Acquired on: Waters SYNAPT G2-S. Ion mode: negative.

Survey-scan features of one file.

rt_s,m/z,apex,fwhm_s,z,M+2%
675,256.846,2.4e3,23,-,-
675,369.204,2.2e3,4,1,-
675,542.349,9.7e2,3,-,-
676,271.227,3.0e3,5,1,-
677,311.204,5.7e3,5,1,-
677,655.419,3.2e3,4,-,-
677,327.254,9.7e2,9,1,-
678,227.202,7.8e3,5,-,-
678,295.188,4.2e3,6,-,-
678,327.126,2.8e3,3,-,-
678,217.854,1.3e3,20,-,-
678,379.191,9.1e2,6,-,-
679,681.293,1.2e4,4,-,-
679,216.854,4.9e3,48,-,-
679,671.263,4.3e3,3,-,-
679,199.851,1.2e3,23,-,-
680,621.434,8.1e3,8,1,10
680,611.406,3.1e3,9,1,38
680,449.326,1.0e3,5,-,-
683,299.259,2.5e3,11,1,-
683,443.300,9.1e2,7,-,-
683,585.362,8.3e2,6,1,-
684,297.242,1.7e3,7,-,-
685,431.191,1.1e3,43,-,-
686,419.316,8.6e2,5,-,-
686,571.348,8.5e2,5,-,-
687,253.217,4.2e3,6,1,-
687,353.142,1.0e3,6,1,-
687,311.170,8.6e2,13,-,-
689,444.202,2.0e3,7,1,-
692,279.233,3.9e5,5,1,-
692,379.157,3.2e4,5,1,8
692,347.220,2.8e4,5,1,3
692,581.453,5.7e3,5,1,-
692,613.387,3.0e3,5,1,14
692,337.191,2.8e3,4,1,36
692,415.208,2.0e3,4,1,-
692,649.440,1.9e3,6,1,-
692,377.162,1.3e3,4,-,-
692,419.149,1.3e3,4,1,-
692,238.913,1.2e3,6,1,-
692,717.427,9.6e2,5,-,-
696,433.331,2.6e3,4,1,-
696,297.243,1.9e3,6,-,-
699,241.217,2.4e3,4,-,-
699,309.204,1.2e3,6,-,-
701,457.315,2.2e3,6,1,-
702,585.362,1.5e3,5,-,-
702,313.220,1.2e3,4,-,-
703,299.259,1.6e3,5,1,-
705,770.591,1.0e3,6,1,29
708,311.204,1.2e3,9,-,-
712,165.979,5.3e3,12,-,-
718,299.259,1.3e3,5,1,-
719,255.233,1.4e5,4,1,-
719,355.157,4.2e4,4,1,7
719,323.220,1.6e4,4,1,2
719,160.936,4.1e3,9,1,6
719,533.453,3.1e3,4,-,-
719,238.913,1.4e3,7,-,-
719,118.927,1.4e3,69,-,-
719,195.906,1.4e3,10,-,-
719,341.268,1.2e3,3,-,-
719,159.939,1.2e3,6,-,-
719,391.206,1.1e3,4,-,-
719,176.895,1.1e3,9,-,-
719,313.191,1.1e3,4,-,-
723,281.248,5.8e4,3,1,-
723,381.173,1.2e4,3,1,9
723,349.235,6.3e3,4,-,-
723,769.578,1.1e3,4,-,-
732,585.428,3.9e3,4,-,-
732,196.025,9.3e2,9,-,-
732,309.173,9.3e2,6,-,-
732,303.199,9.0e2,8,-,-
733,194.906,1.2e4,6,-,-
733,165.979,9.8e3,5,1,10
733,269.248,3.3e3,4,1,-
733,195.906,2.3e3,4,-,-
733,223.028,2.2e3,5,1,24
733,176.896,1.9e3,9,-,-
733,187.097,1.6e3,6,1,-
733,209.079,1.3e3,5,-,-
733,272.883,1.2e3,6,-,-
733,919.702,1.0e3,5,1,47
733,873.697,9.2e2,4,1,-
733,196.903,9.2e2,10,-,-
733,177.903,8.7e2,7,-,-
734,433.331,2.4e3,4,1,-
734,251.132,8.9e2,11,-,-
741,269.248,9.8e2,4,-,-
754,238.835,1.0e3,25,-,-
764,421.226,1.7e3,5,1,-
764,251.132,9.7e2,6,-,-
764,368.240,8.9e2,4,-,-
765,283.264,1.1e5,4,1,2
765,383.188,3.8e4,4,1,7
765,351.251,8.3e3,5,1,-
765,160.936,4.2e3,8,-,-
765,381.194,1.8e3,4,-,-
